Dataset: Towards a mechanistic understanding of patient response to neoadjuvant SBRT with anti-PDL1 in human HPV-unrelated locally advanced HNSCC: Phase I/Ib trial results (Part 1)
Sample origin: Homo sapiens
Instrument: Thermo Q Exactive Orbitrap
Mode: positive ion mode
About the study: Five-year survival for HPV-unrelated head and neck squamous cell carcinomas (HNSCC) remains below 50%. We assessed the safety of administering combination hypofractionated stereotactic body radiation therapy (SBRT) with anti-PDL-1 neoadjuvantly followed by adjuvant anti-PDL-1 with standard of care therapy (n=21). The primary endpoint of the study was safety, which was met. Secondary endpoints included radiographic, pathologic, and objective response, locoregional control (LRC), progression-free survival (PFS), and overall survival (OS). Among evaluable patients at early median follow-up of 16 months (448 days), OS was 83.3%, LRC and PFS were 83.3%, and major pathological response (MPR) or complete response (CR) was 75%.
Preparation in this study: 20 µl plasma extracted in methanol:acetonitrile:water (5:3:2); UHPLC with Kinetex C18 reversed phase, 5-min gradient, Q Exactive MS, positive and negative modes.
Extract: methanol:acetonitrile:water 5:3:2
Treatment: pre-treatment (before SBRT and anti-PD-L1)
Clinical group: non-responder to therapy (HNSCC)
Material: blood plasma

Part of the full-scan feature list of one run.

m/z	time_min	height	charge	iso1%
504.308	1.92	8.4e4	-	-
770.566	1.92	7.0e4	-	-
382.271	1.92	7.0e4	-	-
171.138	1.92	6.7e4	-	-
117.066	1.92	6.7e4	-	-
129.127	1.92	6.3e4	-	-
281.138	1.92	5.7e4	-	-
131.082	1.92	5.3e4	-	-
197.117	1.92	5.2e4	-	-
799.666	1.92	5.2e4	-	-
255.159	1.92	5.2e4	-	-
342.779	1.92	4.7e4	-	-
352.792	1.92	4.7e4	-	-
213.185	1.92	4.5e4	-	-
322.077	1.92	4.4e4	-	-
241.074	1.92	4.0e4	-	-
717.588	1.92	3.8e4	-	-
809.648	1.92	3.4e4	-	-
235.169	1.92	3.1e4	-	-
199.133	1.92	2.8e4	-	-
178.086	1.92	2.7e4	-	-
519.138	1.93	7.3e4	-	-
342.277	1.93	6.1e4	-	-
702.561	1.93	2.6e5	-	-
332.206	1.93	2.3e5	1	19
729.589	1.93	2.3e5	1	43
813.682	1.93	1.6e5	1	44
759.634	1.93	1.2e5	-	-
85.068	1.93	9.1e4	-	-
98.080	1.93	8.8e4	-	-
422.059	1.93	8.5e4	-	-
360.238	1.93	7.6e4	-	-
570.354	1.93	7.1e4	-	-
787.662	1.93	6.7e4	-	-
200.164	1.93	5.4e4	-	-
500.276	1.93	5.3e4	-	-
315.180	1.93	5.2e4	-	-
235.133	1.93	5.0e4	-	-
197.153	1.93	4.9e4	-	-
158.154	1.93	4.5e4	-	-
631.193	1.93	3.9e4	-	-
216.196	1.93	3.6e4	-	-
390.111	1.93	3.6e4	-	-
100.051	1.93	3.4e4	-	-
797.585	1.93	3.3e4	-	-
340.248	1.94	1.2e5	1	28
835.602	1.94	9.5e4	-	-
171.076	1.94	8.9e4	-	-
812.670	1.94	8.1e4	-	-
376.232	1.94	7.7e4	-	-
772.583	1.94	6.5e4	-	-
264.090	1.94	5.9e4	-	-
677.550	1.94	4.7e4	-	-
768.552	1.94	3.5e4	-	-
731.539	1.94	3.2e4	-	-
83.077	1.94	3.2e4	-	-
707.539	1.94	3.1e4	-	-
253.227	1.94	2.4e4	-	-
171.149	1.94	2.5e5	1	11
82.639	1.94	8.3e4	-	-
832.583	1.94	5.1e4	-	-
95.086	1.94	4.3e4	-	-
384.274	1.94	3.4e4	-	-
215.164	1.94	2.3e4	-	-
226.180	1.95	2.7e5	1	14
456.331	1.95	1.1e5	1	30
83.041	1.95	1.1e5	-	-
83.082	1.95	9.7e4	-	-
85.077	1.95	8.6e4	-	-
555.261	1.95	4.5e4	-	-
344.289	1.95	4.1e4	-	-
108.045	1.95	3.3e4	-	-
244.190	1.95	2.2e5	-	-
81.045	1.95	1.6e5	-	-
361.219	1.95	9.1e4	-	-
226.216	1.95	8.3e4	-	-
537.251	1.95	7.3e4	-	-
89.069	1.95	6.0e4	-	-
315.264	1.95	4.1e4	-	-
466.315	1.95	3.9e4	-	-
112.051	1.95	3.0e4	-	-
726.559	1.95	2.9e4	-	-
225.185	1.95	2.4e4	-	-
144.982	1.96	2.7e5	-	-
480.344	1.96	2.1e5	-	-
146.980	1.96	1.4e5	-	-
255.206	1.96	1.0e5	-	-
330.263	1.96	9.0e4	-	-
386.289	1.96	7.5e4	-	-
229.143	1.96	4.6e4	-	-
519.240	1.96	3.7e4	-	-
141.127	1.96	3.6e4	-	-
81.018	1.96	3.3e4	-	-
137.065	1.96	3.2e4	-	-
257.226	1.96	3.2e4	-	-
107.086	1.96	3.0e4	-	-
105.091	1.96	2.9e4	-	-
112.076	1.96	2.8e4	-	-
204.086	1.96	2.6e4	-	-
502.292	1.98	2.1e5	1	30
82.638	1.98	1.6e5	-	-
519.324	1.98	1.6e5	-	-
105.043	1.98	1.6e5	-	-
83.487	1.98	1.6e5	-	-
240.232	1.98	1.5e5	-	-
733.556	1.98	1.2e5	-	-
223.096	1.98	1.2e5	-	-
776.606	1.98	1.1e5	-	-
151.112	1.98	1.1e5	-	-
302.214	1.98	1.1e5	1	22
85.068	1.98	9.1e4	-	-
566.321	1.98	8.9e4	1	32
359.221	1.98	8.6e4	-	-
543.326	1.98	8.4e4	-	-
181.086	1.98	7.2e4	-	-
746.567	1.98	7.1e4	-	-
706.583	1.98	7.0e4	-	-
133.101	1.98	6.8e4	-	-
227.200	1.98	5.9e4	-	-
281.247	1.98	5.4e4	-	-
805.552	1.98	4.8e4	-	-
481.347	1.98	4.8e4	-	-
119.086	1.98	4.8e4	-	-
85.061	1.98	4.6e4	-	-
251.127	1.98	4.3e4	-	-
571.358	1.98	4.1e4	-	-
336.277	1.98	4.0e4	-	-
272.258	1.98	4.0e4	-	-
290.269	1.98	3.8e4	-	-
673.526	1.98	3.8e4	-	-
253.216	1.98	3.2e4	-	-
773.651	1.98	2.9e4	-	-
510.391	1.98	2.9e4	-	-
243.159	1.98	2.9e4	-	-
151.061	1.98	2.9e4	-	-
366.263	1.98	2.8e4	-	-
237.872	1.98	2.7e4	-	-
772.616	1.98	2.6e4	-	-
285.289	1.98	2.4e4	-	-
142.050	1.98	2.3e4	-	-
343.285	1.99	3.0e5	2	69
756.552	1.99	2.8e5	-	-
749.587	1.99	2.7e5	1	25
368.279	1.99	1.8e5	1	28
676.546	1.99	1.8e5	-	-
125.000	1.99	1.3e5	-	-
744.552	1.99	1.1e5	-	-
811.602	1.99	1.0e5	-	-
458.347	1.99	9.7e4	-	-
794.604	1.99	8.9e4	1	47
227.164	1.99	8.1e4	-	-
214.180	1.99	7.7e4	-	-
508.340	1.99	7.0e4	-	-
706.536	1.99	6.8e4	-	-
746.604	1.99	5.0e4	1	61
209.153	1.99	5.0e4	-	-
155.143	1.99	4.4e4	-	-
86.061	1.99	4.0e4	-	-
836.607	1.99	3.7e4	-	-
183.149	1.99	3.6e4	-	-
771.570	1.99	3.5e4	-	-
594.376	1.99	3.5e4	-	-
813.617	1.99	3.5e4	-	-
815.692	1.99	3.4e4	-	-
572.370	1.99	3.1e4	-	-
691.565	1.99	3.1e4	-	-
83.045	1.99	3.1e4	-	-
557.173	1.99	2.9e4	-	-
743.576	1.99	2.9e4	-	-
833.586	1.99	2.6e4	-	-
158.081	1.99	2.4e4	-	-
610.182	1.99	2.3e4	-	-
773.587	1.99	2.6e4	-	-
299.110	1.99	1.9e4	-	-
230.248	2.00	1.5e5	-	-
834.599	2.00	1.5e5	-	-
766.572	2.00	1.4e5	1	46
254.247	2.00	1.2e5	-	-
277.128	2.00	1.2e5	-	-
322.185	2.00	1.2e5	-	-
800.614	2.00	1.1e5	1	61
482.360	2.00	9.0e4	-	-
331.247	2.00	8.7e4	-	-
730.537	2.00	7.6e4	-	-
163.112	2.00	7.5e4	-	-
768.586	2.00	7.1e4	1	66
352.291	2.00	6.6e4	-	-
295.226	2.00	6.5e4	-	-
792.589	2.00	6.0e4	1	41
166.026	2.00	4.2e4	-	-
203.091	2.00	3.9e4	-	-
329.771	2.00	3.6e4	-	-
412.305	2.00	3.5e4	-	-
322.259	2.00	3.4e4	-	-
296.146	2.00	3.2e4	-	-
105.111	2.00	3.2e4	-	-
163.075	2.00	3.0e4	-	-
199.169	2.00	2.8e4	-	-
108.081	2.00	2.8e4	-	-
132.531	2.00	2.8e4	-	-
